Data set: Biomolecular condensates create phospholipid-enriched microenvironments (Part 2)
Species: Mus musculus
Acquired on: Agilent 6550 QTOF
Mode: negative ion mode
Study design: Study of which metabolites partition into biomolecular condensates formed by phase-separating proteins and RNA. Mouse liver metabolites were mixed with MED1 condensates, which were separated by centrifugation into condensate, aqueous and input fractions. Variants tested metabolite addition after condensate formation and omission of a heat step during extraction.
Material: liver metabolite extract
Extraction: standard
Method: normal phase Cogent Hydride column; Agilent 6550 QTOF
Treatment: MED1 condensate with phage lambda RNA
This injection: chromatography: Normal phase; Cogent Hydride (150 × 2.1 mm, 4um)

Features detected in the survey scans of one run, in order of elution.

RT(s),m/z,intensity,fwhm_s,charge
79,602.021,1.1e4,6,-
79,534.014,1.1e4,8,-
80,564.344,4.0e4,6,-
80,376.989,3.2e4,48,-
80,234.995,2.2e4,22,-
80,405.008,2.2e4,28,-
80,207.007,1.7e4,15,-
80,559.008,1.4e4,19,-
80,329.006,1.1e4,6,-
81,595.449,3.5e4,4,-
81,292.996,1.6e4,6,-
81,551.014,1.5e4,45,-
81,211.932,1.4e4,8,-
81,757.024,1.3e4,25,-
81,402.009,1.1e4,17,-
82,294.987,3.7e4,40,-
82,487.428,2.0e4,4,-
82,529.474,2.0e4,10,-
82,501.443,2.0e4,10,-
82,280.989,1.8e4,25,-
82,543.487,1.8e4,11,-
82,557.505,1.6e4,12,-
82,435.083,1.6e4,21,-
82,196.994,1.6e4,11,-
82,262.997,1.5e4,30,-
82,663.020,1.5e4,40,-
82,347.995,1.5e4,7,-
82,393.990,1.5e4,9,-
82,466.015,1.2e4,25,-
82,332.012,1.2e4,10,-
82,416.088,1.1e4,4,-
82,452.011,1.1e4,5,-
83,419.230,3.7e4,4,-
83,599.477,3.5e4,4,-
83,603.254,2.9e4,5,-
83,280.984,1.9e4,11,-
83,275.023,1.9e4,16,-
83,661.019,1.4e4,24,-
83,598.019,1.1e4,8,-
84,426.216,4.1e4,6,-
84,337.143,3.5e4,6,-
84,509.004,1.7e4,26,-
84,428.213,1.5e4,7,-
84,435.005,1.5e4,6,-
84,669.019,1.4e4,26,-
84,439.005,1.3e4,12,-
85,375.983,2.3e4,18,-
85,352.009,1.9e4,44,-
85,408.007,1.2e4,6,-
86,165.980,4.2e4,6,-
86,138.020,2.6e4,6,-
86,397.332,2.1e4,4,-
86,391.250,1.7e4,4,-
87,280.151,3.4e4,4,-
87,369.301,3.3e4,5,-
87,367.244,2.1e4,4,-
87,389.246,2.1e4,4,-
87,270.208,1.8e4,7,-
87,506.014,1.5e4,7,-
88,157.124,3.6e4,5,-
88,341.270,2.9e4,8,-
88,488.238,2.7e4,7,-
88,355.285,2.7e4,4,-
88,535.247,2.6e4,8,-
88,517.006,1.9e4,22,-
88,312.174,1.8e4,8,-
88,432.323,1.4e4,6,-
88,566.016,1.1e4,10,-
89,551.242,3.1e4,8,-
89,313.239,3.0e4,9,-
89,121.030,2.6e4,7,-
89,407.294,2.6e4,6,-
89,327.254,2.3e4,6,-
89,253.051,2.0e4,6,-
89,452.999,1.8e4,25,-
89,547.185,1.7e4,4,-
89,299.223,1.5e4,4,-
89,527.318,1.4e4,19,-
89,557.017,1.3e4,30,-
89,375.001,1.3e4,17,-
89,410.010,1.0e4,6,-
90,269.140,2.8e4,4,-
90,242.991,2.4e4,19,-
90,373.007,2.2e4,46,-
90,285.208,1.9e4,6,-
90,599.492,1.9e4,4,-
90,433.284,1.7e4,4,-
90,321.008,1.2e4,8,-
90,271.193,1.2e4,4,-
90,803.030,1.1e4,20,-
90,811.027,1.1e4,15,-
90,847.030,1.0e4,7,-
91,438.281,2.7e4,9,-
91,424.301,2.2e4,10,-
91,485.001,2.0e4,23,-
91,210.985,1.8e4,4,-
91,451.011,1.5e4,46,-
91,351.008,1.5e4,5,-
91,477.003,1.4e4,26,-
91,207.002,1.4e4,13,-
91,289.005,1.3e4,34,-
91,498.019,1.2e4,31,-
91,271.003,1.1e4,11,-
91,598.020,1.0e4,5,-
92,130.944,4.2e4,15,-
92,554.274,2.4e4,4,-
92,353.001,1.8e4,7,-
92,525.019,1.8e4,45,-
92,307.004,1.6e4,39,-
92,503.004,1.4e4,21,-
92,585.536,1.3e4,12,-
92,447.009,1.3e4,38,-
92,433.007,1.3e4,15,-
92,331.002,1.3e4,23,-
92,363.006,1.2e4,22,-
92,599.552,1.2e4,9,-
92,393.006,1.2e4,22,-
92,350.011,1.1e4,12,-
92,839.028,1.1e4,13,-
92,312.011,1.0e4,13,-
93,244.989,4.1e4,16,-
93,254.987,3.7e4,14,-
93,437.139,3.7e4,6,-
93,434.999,2.4e4,15,-
93,287.001,1.9e4,45,-
93,397.003,1.4e4,28,-
93,212.996,1.4e4,8,-
93,384.012,1.3e4,19,-
93,303.002,1.3e4,13,-
93,138.891,1.2e4,12,-
93,443.012,1.2e4,26,-
93,402.009,1.1e4,7,-
93,112.896,9.9e3,13,-
94,398.292,4.2e4,4,-
94,92.928,2.9e4,24,-
94,262.018,2.1e4,6,-
94,218.965,2.0e4,33,-
94,449.278,1.8e4,7,-
94,429.008,1.6e4,30,-
94,348.000,1.5e4,15,-
94,335.005,1.5e4,24,-
94,302.009,1.5e4,14,-
94,337.005,1.4e4,39,-
94,274.998,1.4e4,27,-
94,309.102,1.4e4,8,-
94,100.961,1.3e4,13,-
94,196.991,1.3e4,6,-
94,329.233,1.3e4,4,-
94,571.520,1.3e4,11,-
94,135.971,1.2e4,12,-
94,557.504,1.1e4,5,-
95,434.268,3.5e4,10,-
95,235.999,2.0e4,13,-
95,771.601,1.6e4,4,-
95,787.595,1.4e4,4,-
95,450.267,1.4e4,7,-
95,173.056,1.4e4,8,-
95,399.180,1.4e4,5,-
95,613.568,1.3e4,11,-
95,439.011,1.2e4,9,-
95,773.610,1.2e4,4,-
95,669.631,1.1e4,8,-
95,299.003,1.1e4,10,-
95,779.026,1.1e4,13,-
96,110.899,4.6e4,24,-
96,317.037,3.0e4,20,-
96,381.183,2.2e4,4,-
96,452.277,2.2e4,9,-
96,289.169,2.1e4,4,-
96,94.925,1.9e4,21,-
96,393.997,1.8e4,13,-
96,457.220,1.6e4,5,-
96,307.102,1.5e4,10,-
96,222.950,1.4e4,8,-
96,301.042,1.3e4,18,-
97,172.959,2.6e4,17,-
97,381.008,1.9e4,13,-
97,235.954,1.4e4,5,-
97,126.905,1.2e4,8,-
97,641.599,1.2e4,8,-
97,627.583,1.1e4,9,-
97,416.257,1.1e4,7,-
97,543.491,1.1e4,5,-
98,190.960,3.9e4,4,-
98,211.932,2.1e4,11,-
98,215.067,1.7e4,15,-
98,286.912,1.4e4,11,-
98,383.009,1.3e4,30,-
98,212.930,1.3e4,13,-
99,245.103,2.8e4,4,-
99,373.259,1.3e4,6,-
100,198.955,2.9e4,8,-
100,205.035,1.8e4,4,-
100,252.942,1.8e4,7,-
100,268.902,1.6e4,8,-
100,945.026,8.6e3,7,-
101,398.018,2.9e4,5,-
101,89.024,1.7e4,26,-
101,144.971,1.4e4,7,-
101,500.292,1.4e4,6,-
101,496.273,9.1e3,4,-
102,140.977,4.4e4,10,-
102,195.977,2.5e4,7,-
102,87.972,2.4e4,10,-
102,70.946,2.0e4,8,-
102,89.969,2.0e4,8,-
102,193.980,1.8e4,7,-
102,72.943,1.3e4,7,-
102,123.949,1.1e4,4,-
103,218.942,3.3e4,31,-
103,955.976,2.5e4,8,-
104,220.939,2.1e4,31,-
105,312.908,4.4e4,8,-
105,302.055,4.1e4,4,-
105,258.921,2.7e4,7,-
105,314.906,2.5e4,7,-
105,311.912,1.2e4,6,-
106,94.981,4.3e4,8,-
106,885.548,4.2e4,4,-
106,255.088,4.2e4,5,-
106,427.026,3.6e4,7,-
106,234.064,3.0e4,3,-
106,495.151,2.7e4,4,-
106,588.216,2.4e4,5,-
106,287.051,2.3e4,23,-
106,91.040,2.1e4,4,-
106,182.012,1.4e4,6,-
106,161.010,9.1e3,5,-
107,285.002,4.0e4,54,-
107,335.002,3.5e4,103,-
107,352.996,3.3e4,97,-
107,92.996,3.3e4,112,-
107,287.001,3.2e4,64,-
107,218.078,3.0e4,16,-
107,235.003,3.0e4,4,-
107,385.002,2.7e4,93,-
107,41.002,2.3e4,20,-
107,458.108,2.2e4,6,-
107,367.005,2.2e4,98,-
107,264.998,2.0e4,46,-
107,804.358,1.8e4,5,-
107,250.998,1.5e4,33,-
107,301.001,1.3e4,5,-
107,187.063,1.3e4,16,-
108,83.013,3.8e4,19,-
108,317.013,3.5e4,32,-
108,417.008,2.5e4,95,-
108,127.002,2.2e4,57,-
108,775.241,1.9e4,18,-
108,777.359,1.7e4,5,-
108,444.092,1.7e4,5,-
108,236.002,1.5e4,42,-
108,419.080,1.4e4,5,-
108,214.995,1.3e4,7,-
108,623.012,1.3e4,9,-
108,813.028,1.1e4,17,-
108,847.029,9.0e3,9,-
109,154.869,2.4e4,6,-
109,859.285,1.5e4,5,-
109,211.028,1.4e4,22,-
109,703.023,1.3e4,33,-
109,539.015,1.3e4,36,-
109,767.024,1.1e4,27,-
109,801.027,1.1e4,21,-
109,304.006,1.1e4,5,-
110,827.213,1.9e4,23,-
110,292.997,1.8e4,9,-
110,705.020,1.3e4,28,-
110,182.989,1.2e4,17,-
110,707.018,1.2e4,5,-
110,721.025,1.2e4,28,-
110,807.027,1.2e4,20,-
110,735.024,1.2e4,20,-
110,763.025,1.1e4,27,-
110,831.027,1.1e4,19,-
110,811.030,1.1e4,8,-
110,785.029,1.1e4,24,-
111,85.029,3.7e4,22,-
111,140.984,2.1e4,41,-
111,637.090,1.4e4,30,-
111,639.021,1.3e4,37,-
111,226.005,1.3e4,25,-
111,115.003,1.1e4,18,-
111,819.027,1.1e4,23,-
111,512.017,1.0e4,11,-
111,456.015,1.0e4,8,-
112,689.013,1.8e4,39,-
112,198.994,1.6e4,12,-
112,443.011,1.4e4,40,-
112,659.039,1.3e4,8,-
112,671.024,1.2e4,34,-
112,773.026,1.1e4,18,-
112,590.020,9.8e3,8,-
113,355.050,2.3e4,17,-
113,91.040,1.6e4,9,-
113,590.150,1.4e4,12,-
113,769.024,1.2e4,24,-
113,138.891,1.2e4,5,-
113,448.017,1.1e4,9,-
114,121.030,2.2e4,46,-
114,101.024,1.6e4,24,-
114,651.022,1.5e4,39,-
114,333.037,1.4e4,13,-
114,298.015,1.3e4,24,-
114,331.009,1.3e4,7,-
114,667.022,1.3e4,27,-
114,717.021,1.2e4,30,-
114,670.027,1.0e4,9,-
115,245.005,3.3e4,17,-
115,473.021,2.7e4,30,-
115,509.005,1.4e4,10,-
115,447.009,1.4e4,9,-
115,597.016,1.3e4,37,-
115,679.021,1.2e4,30,-
115,214.995,1.1e4,6,-
115,444.012,1.1e4,8,-
115,656.027,9.8e3,8,-
116,418.076,4.1e4,58,-
116,267.011,3.1e4,87,-
116,247.001,1.8e4,28,-
116,261.020,1.5e4,14,-
116,525.016,1.4e4,41,-
116,365.007,1.4e4,43,-
116,381.006,1.3e4,16,-
116,203.056,1.3e4,11,-
116,220.004,1.2e4,15,-
116,725.021,1.2e4,34,-
116,795.026,1.1e4,25,-
116,356.013,1.1e4,6,-
116,576.019,1.1e4,10,-
116,257.004,1.1e4,9,-
116,630.021,1.0e4,5,-
117,304.025,1.7e4,5,-
117,351.009,1.5e4,6,-
117,402.009,1.5e4,38,-
117,561.015,1.5e4,39,-
117,565.015,1.5e4,40,-
117,609.017,1.4e4,35,-
117,636.083,1.3e4,23,-
117,625.019,1.3e4,39,-
117,603.016,1.3e4,39,-
117,557.017,1.3e4,37,-
117,566.017,1.2e4,29,-
117,556.018,1.0e4,28,-
117,608.023,1.0e4,13,-
118,326.024,1.8e4,38,-
118,313.002,1.5e4,20,-
118,661.029,1.5e4,37,-
118,696.026,1.3e4,29,-
118,333.004,1.3e4,34,-
118,731.022,1.3e4,30,-
118,635.022,1.3e4,38,-
118,100.961,1.2e4,23,-
118,562.022,1.1e4,9,-
118,841.033,1.1e4,15,-
119,209.935,4.4e4,11,-
119,320.991,2.3e4,16,-
119,619.018,1.5e4,40,-
119,581.016,1.5e4,43,-
119,218.965,1.5e4,22,-
119,508.037,1.5e4,39,-
119,411.009,1.4e4,28,-
119,685.019,1.3e4,37,-
119,665.021,1.3e4,34,-
119,745.024,1.2e4,31,-
119,212.930,1.2e4,6,-
119,761.025,1.2e4,25,-
119,290.008,1.1e4,9,-
119,753.026,1.1e4,21,-
119,279.012,1.1e4,11,-
119,815.029,1.1e4,27,-
119,825.027,1.0e4,19,-
120,211.932,1.7e4,10,-
120,272.884,1.6e4,23,-
120,551.015,1.5e4,41,-
120,196.986,1.5e4,39,-
120,360.004,1.4e4,37,-
120,447.015,1.4e4,27,-
120,323.003,1.4e4,15,-
120,707.025,1.2e4,24,-
120,775.027,1.2e4,14,-
120,472.028,1.2e4,10,-
120,598.021,1.1e4,11,-
120,827.031,1.1e4,25,-
120,594.019,1.1e4,9,-
121,427.002,1.8e4,7,-
121,280.992,1.6e4,7,-
121,330.998,1.5e4,6,-
121,559.011,1.4e4,52,-
121,583.017,1.3e4,37,-
121,255.018,1.3e4,8,-
121,1036.003,1.3e4,28,-
121,516.018,1.3e4,36,-
121,471.008,1.3e4,39,-
121,799.028,1.1e4,17,-
122,561.489,1.7e4,26,-
122,531.014,1.7e4,48,-
122,355.004,1.6e4,45,-
122,497.017,1.4e4,33,-
122,300.011,1.3e4,21,-
